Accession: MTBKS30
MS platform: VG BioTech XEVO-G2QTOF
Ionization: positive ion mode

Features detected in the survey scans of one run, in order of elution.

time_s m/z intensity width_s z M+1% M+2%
550 149.022 1.7e2 4 - - -
550 110.018 1.6e2 5 - - -
550 279.238 1.5e2 3 - - -
550 335.264 1.4e2 4 - - -
551 281.244 2.5e2 4 - - -
551 201.207 1.2e2 1 - - -
551 169.977 1.2e2 2 - - -
551 335.256 2.0e2 3 - - -
551 497.313 1.8e2 4 - - -
551 147.931 1.7e2 5 - - -
551 449.114 2.4e2 6 - - -
551 261.225 1.8e2 2 - - -
551 243.211 1.2e2 2 - - -
551 130.049 2.8e2 4 - - -
551 190.955 1.4e2 2 - - -
552 91.505 2.1e2 2 - - -
552 213.186 1.7e2 1 - - -
552 147.928 1.6e2 2 - - -
552 163.038 3.8e2 7 - - -
552 381.084 1.8e2 2 - - -
552 188.956 1.5e2 3 - - -
552 147.076 1.3e2 2 - - -
552 186.982 3.0e2 5 - - -
552 297.241 2.5e2 3 - - -
552 279.230 1.6e2 3 - - -
552 130.047 2.0e2 3 - - -
552 140.993 1.8e2 3 - - -
552 128.107 1.2e2 1 - - -
553 139.990 3.8e2 2 - - -
553 142.124 1.8e2 2 - - -
553 527.188 1.2e2 3 - - -
553 354.273 1.7e2 1 - - -
553 176.092 1.6e2 1 - - -
553 255.233 1.4e2 1 - - -
553 355.108 1.2e2 1 - - -
553 223.989 2.2e2 2 - - -
553 160.097 1.3e2 3 - - -
554 112.519 2.7e2 4 - - -
554 147.931 1.9e2 2 - - -
554 151.034 1.8e2 5 - - -
554 381.076 1.5e2 5 - - -
554 141.982 2.1e2 1 - - -
554 335.198 1.7e2 3 - - -
554 156.991 1.6e2 6 - - -
555 139.987 5.1e2 4 - - -
555 148.060 2.0e2 6 - - -
555 188.958 1.8e2 2 - - -
555 297.237 1.3e2 1 - - -
555 158.960 1.8e2 4 - - -
555 279.228 2.7e2 1 - - -
555 160.100 1.8e2 1 - - -
555 284.909 1.2e2 2 - - -
555 355.098 1.2e2 4 - - -
556 281.245 2.2e2 2 - - -
556 131.533 2.2e2 1 - - -
556 449.120 1.9e2 4 - - -
556 255.232 1.6e2 3 - - -
556 224.162 2.0e2 2 - - -
556 335.205 1.7e2 1 - - -
556 128.109 1.2e2 3 - - -
556 227.201 1.2e2 2 - - -
556 251.139 4.5e2 5 - - -
556 112.522 1.2e2 1 - - -
557 112.516 1.7e2 2 - - -
557 279.239 1.8e2 2 - - -
557 648.204 2.8e2 1 - - -
557 190.956 1.5e2 2 - - -
557 151.038 1.1e2 2 - - -
557 111.521 4.1e2 10 - - -
557 223.987 2.2e2 3 - - -
557 140.992 1.9e2 1 - - -
557 94.044 1.8e2 7 - - -
557 478.290 1.7e2 3 - - -
557 141.986 1.4e2 6 - - -
558 648.213 2.9e2 1 1 46 -
558 149.930 1.4e2 2 - - -
558 326.377 1.6e2 3 - - -
558 128.107 1.5e2 3 - - -
558 110.017 1.4e2 4 - - -
558 609.170 1.3e2 4 - - -
558 153.126 1.3e2 1 - - -
558 293.211 1.2e2 5 - - -
558 112.519 3.1e2 3 - - -
558 102.033 1.3e2 9 - - -
559 520.334 4.4e2 3 - - -
559 130.052 2.4e2 4 - - -
559 160.097 1.7e2 2 - - -
560 91.502 1.8e2 4 - - -
561 251.135 2.9e2 3 1 21 -
561 648.201 1.6e2 4 - - -
561 160.985 1.5e2 2 - - -
561 449.099 2.3e2 3 - - -
561 140.997 1.5e2 4 - - -
561 109.519 1.2e2 1 - - -
561 255.234 2.2e2 4 - - -
561 131.534 1.4e2 6 - - -
562 158.959 2.4e2 1 - - -
562 116.069 1.4e2 2 - - -
562 186.980 2.7e2 8 - - -
562 151.036 1.5e2 2 - - -
563 648.213 2.2e2 1 - - -
563 148.060 2.4e2 1 - - -
563 224.166 4.2e2 3 - - -
563 94.045 2.2e2 4 - - -
563 353.262 2.2e2 2 - - -
563 449.114 1.8e2 2 - - -
563 143.963 1.2e2 1 - - -
563 140.991 1.6e2 4 - - -
563 284.909 1.5e2 2 - - -
563 213.186 1.4e2 1 - - -
563 176.092 1.1e2 5 - - -
563 241.213 1.1e2 2 - - -
564 623.252 5.3e2 5 - - -
564 190.960 1.2e2 3 - - -
564 279.235 2.6e2 2 - - -
564 113.019 1.7e2 3 - - -
564 148.057 1.6e2 1 - - -
564 141.983 2.6e2 4 - - -
564 176.087 1.2e2 6 - - -
565 149.933 1.4e2 3 - - -
565 223.986 1.9e2 5 - - -
565 188.956 1.9e2 2 - - -
565 281.255 1.3e2 2 - - -
565 101.071 1.3e2 2 - - -
565 623.245 3.3e2 2 - - -
565 186.985 2.9e2 3 - - -
565 111.522 2.6e2 1 - - -
566 251.138 3.6e2 3 - - -
566 94.047 2.2e2 2 - - -
566 147.934 1.6e2 4 - - -
566 151.034 1.5e2 2 - - -
566 160.098 1.5e2 1 - - -
566 171.145 1.5e2 2 - - -
566 148.064 1.2e2 2 - - -
566 648.219 1.7e2 2 - - -
566 223.991 1.7e2 7 - - -
567 163.041 2.8e2 3 - - -
567 279.241 2.2e2 2 - - -
567 156.991 1.6e2 9 - - -
567 158.961 2.3e2 7 - - -
567 190.953 1.2e2 2 - - -
567 142.127 1.1e2 2 - - -
567 648.211 1.9e2 2 - - -
568 251.140 4.2e2 2 - - -
568 255.232 2.7e2 1 - - -
568 224.161 2.2e2 1 - - -
568 94.045 1.7e2 1 - - -
568 284.911 1.5e2 1 - - -
568 142.125 1.5e2 5 - - -
568 335.193 1.2e2 3 - - -
568 149.927 1.1e2 2 - - -
568 139.984 4.2e2 2 - - -
568 128.105 1.7e2 1 - - -
568 163.038 3.8e2 9 - - -
569 381.075 1.4e2 4 - - -
569 224.164 3.4e2 6 - - -
569 449.104 2.3e2 5 - - -
569 176.091 1.4e2 6 - - -
569 140.993 1.9e2 3 - - -
571 195.994 1.3e2 3 - - -
571 131.534 2.1e2 4 - - -
571 110.020 1.9e2 3 - - -
571 284.911 1.3e2 3 - - -
572 147.928 1.3e2 2 - - -
572 90.503 2.8e2 4 - - -
572 449.114 1.6e2 2 - - -
572 102.033 1.1e2 4 - - -
572 91.506 2.1e2 4 - - -
572 130.047 1.9e2 1 - - -
572 165.981 2.1e2 1 - - -
572 148.061 1.6e2 3 - - -
572 186.981 2.5e2 3 - - -
572 149.930 2.0e2 2 - - -
573 130.051 2.5e2 2 - - -
573 190.955 1.7e2 2 - - -
573 255.233 3.1e2 6 - - -
573 112.518 2.9e2 4 - - -
573 128.103 1.3e2 2 - - -
573 114.016 1.3e2 3 - - -
573 381.084 1.2e2 1 - - -
573 91.502 2.6e2 1 - - -
574 251.137 4.2e2 5 - - -
574 648.204 2.4e2 3 - - -
574 131.533 2.1e2 2 - - -
574 156.989 1.5e2 3 - - -
574 139.995 1.2e2 2 - - -
574 648.219 3.2e2 4 - - -
574 188.956 2.0e2 4 - - -
574 165.982 1.2e2 2 - - -
574 113.017 3.0e2 2 - - -
574 281.247 1.9e2 1 - - -
575 224.168 2.4e2 2 - - -
575 449.112 2.1e2 2 - - -
575 153.127 1.2e2 3 - - -
575 148.058 1.7e2 1 - - -
576 223.990 2.1e2 5 - - -
576 381.079 1.9e2 2 - - -
576 182.962 1.5e2 1 - - -
576 354.409 3.5e2 5 - - -
576 224.163 2.3e2 2 - - -
